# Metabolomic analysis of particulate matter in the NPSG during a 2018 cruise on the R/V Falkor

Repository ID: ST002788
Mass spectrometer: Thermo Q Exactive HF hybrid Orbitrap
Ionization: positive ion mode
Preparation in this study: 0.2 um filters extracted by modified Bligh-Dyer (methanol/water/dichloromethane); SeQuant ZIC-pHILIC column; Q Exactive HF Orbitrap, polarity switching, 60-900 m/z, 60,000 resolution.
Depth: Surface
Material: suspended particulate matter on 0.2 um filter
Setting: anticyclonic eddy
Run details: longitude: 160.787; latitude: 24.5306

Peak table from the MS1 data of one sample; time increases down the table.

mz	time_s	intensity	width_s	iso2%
215.128	320	2.1e5	426	-
229.144	320	1.6e5	400	-
213.112	320	1.5e5	325	-
116.052	320	1.4e5	16	-
134.033	320	1.2e5	14	-
341.196	320	1.1e5	317	-
169.122	320	1.1e5	422	-
233.089	320	7.3e4	8	-
402.249	320	7.1e4	84	-
226.107	320	6.6e4	174	-
130.050	320	5.4e4	7	-
167.118	320	4.9e4	7	-
235.133	320	4.4e4	7	-
124.084	321	2.0e5	437	-
301.165	321	1.2e5	304	-
418.244	321	1.0e5	410	-
129.091	322	1.3e5	373	-
215.164	322	1.2e5	429	-
165.127	322	8.0e4	427	-
209.154	322	7.9e4	412	-
410.239	322	7.8e4	369	-
216.123	322	6.3e4	124	-
381.230	322	6.1e4	15	-
159.117	322	5.7e4	22	-
284.149	322	5.1e4	7	-
182.118	323	7.9e4	50	-
113.054	323	6.8e4	10	-
335.190	323	6.6e4	84	-
307.194	323	5.8e4	8	-
197.117	325	2.3e5	439	-
283.154	325	1.5e5	373	-
267.159	325	1.2e5	424	-
266.160	325	8.1e4	309	-
143.070	325	6.8e4	174	-
294.155	325	6.8e4	116	-
335.978	325	5.6e4	11	-
221.117	325	5.5e4	75	-
143.107	325	5.2e4	11	-
268.155	325	5.1e4	13	-
153.091	326	3.5e5	457	-
141.091	326	3.0e5	455	-
179.107	326	2.8e5	448	-
248.149	326	2.7e5	445	-
339.345	326	2.0e5	373	-
243.123	326	1.8e5	404	-
255.122	326	1.5e5	463	-
244.155	326	1.4e5	415	-
346.186	326	9.6e4	332	-
366.212	326	9.1e4	242	-
337.206	326	8.6e4	203	-
231.123	326	7.6e4	254	-
153.127	326	7.5e4	423	-
343.211	326	6.2e4	8	-
202.993	326	5.7e4	11	-
231.116	326	5.6e4	6	-
220.118	326	5.5e4	14	-
121.973	326	5.4e4	30	-
339.180	326	5.0e4	10	-
171.102	327	3.1e5	439	-
378.212	327	2.1e5	432	-
195.102	327	1.5e5	423	-
183.016	327	1.2e5	19	-
338.217	327	1.0e5	301	-
360.201	327	1.0e5	419	-
311.185	327	9.9e4	388	-
365.236	327	6.5e4	11	-
166.144	327	6.5e4	33	-
251.985	327	6.2e4	104	-
339.142	327	6.0e4	43	-
96.089	327	5.7e4	30	-
151.087	328	1.4e5	475	-
382.244	328	1.3e5	297	-
398.873	328	6.9e4	21	-
228.131	328	6.4e4	75	-
157.170	328	6.4e4	27	-
136.076	328	5.7e4	53	-
227.090	328	5.7e4	14	-
154.086	329	1.2e5	480	-
327.179	329	1.0e5	424	-
119.992	329	8.7e4	17	-
363.221	329	6.0e4	91	-
60.064	329	6.0e4	15	-
239.164	329	8.4e4	329	-
167.154	329	7.5e4	341	-
222.149	329	6.6e4	35	-
165.988	329	6.2e4	7	-
288.217	329	5.3e4	14	-
240.123	329	5.3e4	18	-
185.117	330	1.5e5	418	-
350.181	330	8.1e4	362	-
113.096	330	7.2e4	422	-
318.155	330	7.0e4	34	-
207.102	330	6.8e4	235	-
139.087	330	5.7e4	8	-
223.096	330	5.0e4	8	-
394.244	331	1.1e5	429	-
93.041	331	7.2e4	102	-
259.118	331	7.1e4	288	-
130.050	331	4.6e4	5	-
242.150	332	6.7e4	7	-
281.175	332	5.2e4	9	-
102.128	332	5.2e4	33	-
478.301	332	5.2e4	6	-
204.123	333	3.1e5	36	-
241.155	333	9.8e4	391	-
106.066	333	5.4e4	65	-
191.107	334	7.4e4	302	-
122.071	334	6.3e4	154	-
259.154	334	4.6e4	6	-
368.228	335	6.8e4	65	-
334.944	335	5.7e4	8	-
83.050	335	5.4e4	17	-
130.958	336	5.3e4	15	-
427.231	336	4.8e4	12	-
321.210	336	4.7e4	6	-
278.160	337	3.4e5	418	-
261.133	337	7.4e4	332	-
108.081	337	6.5e4	41	-
332.243	337	6.3e4	14	-
105.043	337	5.2e4	16	-
87.094	338	1.3e5	20	-
223.133	338	1.2e5	422	-
325.201	338	8.5e4	347	-
226.144	338	6.7e4	161	-
247.166	338	6.4e4	29	-
355.174	338	6.4e4	117	-
385.221	338	5.4e4	11	-
163.112	339	9.6e4	393	-
231.116	339	5.5e4	21	-
133.099	340	3.2e5	18	-
120.093	340	1.2e5	17	-
117.756	340	8.9e4	17	-
118.419	340	7.7e4	20	-
216.123	340	7.0e4	6	-
387.200	340	6.7e4	46	-
284.149	340	6.5e4	14	-
62.073	340	6.5e4	11	-
137.107	340	6.2e4	9	-
307.194	340	6.1e4	10	-
335.978	340	5.4e4	9	-
71.050	340	5.4e4	32	-
161.999	340	5.1e4	13	-
141.054	340	5.0e4	4	-
126.105	341	1.0e5	16	-
390.212	341	8.8e4	263	-
436.254	341	1.1e5	306	-
197.154	341	1.0e5	347	-
196.133	341	9.1e4	412	-
246.134	341	9.0e4	383	-
358.222	341	7.9e4	146	-
313.126	341	7.7e4	121	-
283.283	341	7.1e4	229	-
313.143	341	6.5e4	27	-
237.111	341	6.1e4	17	-
354.212	341	5.4e4	8	-
211.133	342	3.6e5	452	-
287.148	342	9.7e4	209	-
152.057	342	8.1e4	21	-
450.270	342	7.4e4	299	-
177.091	342	7.3e4	353	-
357.190	342	7.2e4	316	-
388.233	342	7.1e4	233	-
227.307	342	5.9e4	10	-
309.169	342	5.2e4	15	-
119.084	343	3.2e5	19	-
380.228	343	2.6e5	432	-
324.202	343	2.4e5	301	-
392.228	343	2.3e5	267	-
140.068	343	2.2e5	16	-
123.103	343	1.9e5	19	-
348.202	343	1.9e5	442	-
308.170	343	1.8e5	268	-
260.149	343	1.7e5	382	-
111.044	343	1.7e5	449	-
274.165	343	1.7e5	451	-
151.112	343	1.6e5	445	-
95.025	343	1.4e5	512	-
176.139	343	1.1e5	17	-
343.173	343	1.1e5	376	-
280.264	343	1.1e5	252	-
408.223	343	1.0e5	410	-
86.097	343	9.7e4	31	-
179.143	343	8.9e4	356	-
251.164	343	7.9e4	331	-
281.137	343	5.7e4	51	-
292.175	344	2.5e5	427	-
195.138	344	2.1e5	433	-
329.157	344	2.0e5	388	-
167.071	344	1.5e5	425	-
302.160	344	1.1e5	217	-
306.155	344	9.9e4	327	-
332.170	344	8.0e4	342	-
339.142	344	6.8e4	15	-
336.326	344	6.5e4	33	-
367.173	344	6.5e4	6	-
289.165	344	6.3e4	27	-
122.105	344	6.1e4	5	-
140.107	344	5.9e4	19	-
464.286	344	5.3e4	15	-
322.186	345	2.3e5	401	-
139.112	345	2.3e5	450	-
276.196	345	2.0e5	444	-
110.072	345	1.7e5	143	-
253.143	345	1.5e5	444	-
213.149	345	1.4e5	425	-
271.154	345	1.3e5	318	-
374.217	345	1.0e5	200	-
211.096	345	1.0e5	118	-
264.181	345	8.8e4	402	-
434.275	345	7.9e4	107	-
228.131	345	7.7e4	61	-
329.195	345	7.0e4	115	-
432.259	345	6.9e4	72	-
130.050	345	6.0e4	7	-
152.082	345	5.9e4	25	-
159.117	345	5.8e4	51	-
318.155	345	5.7e4	7	-
161.133	345	5.7e4	8	-
410.275	345	5.5e4	10	-
258.170	345	5.3e4	22	-
321.210	345	5.2e4	7	-
118.123	346	2.3e5	19	-
285.170	346	1.3e5	376	-
364.197	346	1.1e5	311	-
269.175	346	1.0e5	306	-
266.223	346	9.6e4	254	-
434.239	346	8.1e4	132	-
85.065	346	7.7e4	450	-
175.112	346	7.5e4	323	-
121.973	346	6.7e4	8	-
227.090	346	6.5e4	7	-
381.230	346	6.5e4	10	-
268.154	346	6.4e4	21	-
357.152	346	6.3e4	15	-
119.086	347	1.6e5	40	-
155.054	348	8.7e4	14	-
291.070	348	8.3e4	26	-
448.291	348	7.3e4	42	-
275.149	348	7.1e4	208	-
241.144	349	1.7e5	432	-
153.102	349	6.1e4	65	-
164.057	351	9.6e4	28	-
137.046	352	1.7e5	24	-
105.070	352	1.7e5	295	-
136.051	352	1.7e5	23	-
136.076	352	6.4e4	36	-
151.098	352	4.5e4	6	-
101.060	353	2.8e5	447	-
365.237	353	4.9e4	16	-
131.107	353	4.6e4	4	-
422.239	355	7.0e4	284	-
251.985	356	5.7e4	44	-
315.143	356	5.6e4	20	-
200.128	357	5.4e4	19	-
265.143	357	5.2e4	10	-
332.243	357	4.9e4	7	-
149.060	357	4.5e4	10	-
167.118	357	4.4e4	13	-
222.134	358	9.2e4	28	-
237.112	358	5.8e4	52	-
381.231	358	5.3e4	5	-
141.031	359	1.3e5	21	-
320.171	359	1.2e5	354	-
95.050	359	1.2e5	417	-
464.845	359	5.8e4	11	-
214.108	359	5.7e4	9	-
81.071	360	1.0e5	456	-
289.165	360	5.7e4	9	-
138.137	360	5.4e4	12	-
307.195	360	5.3e4	11	-
140.107	360	4.9e4	11	-
288.217	361	4.8e4	7	-
139.143	362	1.9e5	19	-
184.097	362	5.9e4	8	-
231.116	362	5.7e4	13	-
318.155	362	5.3e4	17	-
339.142	362	5.0e4	12	-
137.133	362	4.7e4	14	-
147.984	363	5.2e4	12	-
87.056	363	4.7e4	9	-
161.133	364	5.2e4	19	-
385.222	364	5.1e4	12	-
223.097	364	4.9e4	8	-
170.089	364	1.0e5	350	-
184.105	365	6.4e4	58	-
173.117	365	6.2e4	46	-
332.243	365	4.7e4	13	-
183.113	366	6.1e4	65	-
275.149	366	6.1e4	73	-
240.123	366	5.4e4	37	-
84.056	366	5.3e4	7	-
244.118	366	4.9e4	11	-
167.118	366	4.2e4	4	-
226.144	368	5.9e4	135	-
284.197	368	4.5e4	8	-
125.060	370	2.3e5	443	-
176.092	370	1.4e5	26	-
207.138	370	6.2e4	139	-
258.170	370	4.6e4	8	-
347.145	371	1.8e5	22	-
225.207	371	8.9e4	294	-
172.133	371	5.9e4	44	-
244.191	371	5.1e4	12	-
119.069	371	5.1e4	19	-
131.107	371	4.7e4	16	-
161.999	372	1.5e5	5	-
147.117	372	9.0e4	428	-
105.043	372	8.1e4	14	-
87.056	372	7.1e4	6	-
398.873	372	6.8e4	45	-
147.080	372	5.4e4	9	-
102.128	373	5.6e4	19	-
96.089	374	5.7e4	11	-
108.081	376	6.1e4	198	-
295.190	376	5.9e4	9	-
234.134	377	2.0e5	336	-
157.086	377	1.7e5	426	-
239.128	377	1.6e5	455	-
257.138	377	1.4e5	424	-
101.108	377	6.2e4	68	-
106.066	377	6.1e4	59	-
221.117	377	6.1e4	72	-
300.181	377	5.8e4	30	-
137.133	377	4.9e4	5	-
110.105	377	4.7e4	10	-
381.230	377	4.6e4	12	-
396.223	377	4.3e4	7	-
119.086	378	1.6e5	126	-
258.170	378	5.4e4	30	-
184.097	378	5.2e4	34	-
88.040	378	4.9e4	12	-
117.103	378	4.6e4	13	-
289.165	378	4.4e4	16	-
176.128	379	9.3e4	23	-
185.154	379	6.8e4	169	-
247.167	379	6.3e4	31	-
315.142	379	5.1e4	14	-
273.170	379	4.8e4	22	-
225.079	380	1.1e5	22	-
294.155	380	7.7e4	62	-
143.107	380	5.4e4	34	-
319.195	380	5.3e4	46	-
140.107	380	4.9e4	12	-
71.050	380	4.9e4	14	-
355.174	380	4.5e4	12	-
122.970	381	1.2e5	81	-
121.973	381	1.0e5	78	-
161.999	381	8.3e4	34	-
137.060	381	7.8e4	58	-
464.845	381	6.5e4	29	-
244.935	381	5.9e4	11	-
284.927	381	5.8e4	12	-
101.071	381	5.4e4	6	-
339.180	381	5.1e4	8	-
201.025	381	4.5e4	5	-
186.113	382	2.6e5	44	-
84.045	382	4.9e4	6	-
126.092	383	4.9e4	7	-
140.079	383	4.4e4	6	-
222.149	385	5.1e4	23	-
188.092	385	4.9e4	9	-
112.051	386	1.8e5	22	-
244.093	386	5.6e4	10	-
227.091	386	5.6e4	49	-
113.071	386	4.6e4	14	-
96.089	386	4.4e4	13	-
147.092	386	4.1e4	6	-
158.081	387	2.0e5	31	-
173.081	387	6.1e4	56	-
331.175	387	4.7e4	15	-
84.056	387	4.6e4	8	-
119.069	387	4.5e4	11	-
140.107	390	4.6e4	6	-
244.118	392	4.6e4	6	-
161.133	392	4.3e4	10	-
143.070	393	7.2e4	153	-
203.092	393	5.1e4	23	-
152.082	393	5.1e4	28	-
167.118	393	4.5e4	7	-
226.108	394	7.8e4	162	-
299.185	394	4.1e4	8	-
187.097	395	1.2e5	310	-
198.113	395	6.8e4	53	-
336.238	395	6.0e4	16	-
295.190	395	5.9e4	8	-
216.123	396	6.5e4	86	-
285.144	397	1.6e5	16	-
169.050	397	9.5e4	317	-
229.107	397	7.0e4	160	-
127.050	397	5.8e4	11	-
240.123	397	5.1e4	14	-
175.042	398	1.6e5	20	-
154.057	398	9.6e4	17	-
171.121	398	7.0e4	20	-
200.128	398	5.9e4	7	-
281.138	398	5.8e4	6	-
322.222	398	4.5e4	5	-
387.200	398	4.4e4	9	-
268.155	398	4.7e4	14	-
190.108	399	2.1e5	126	-
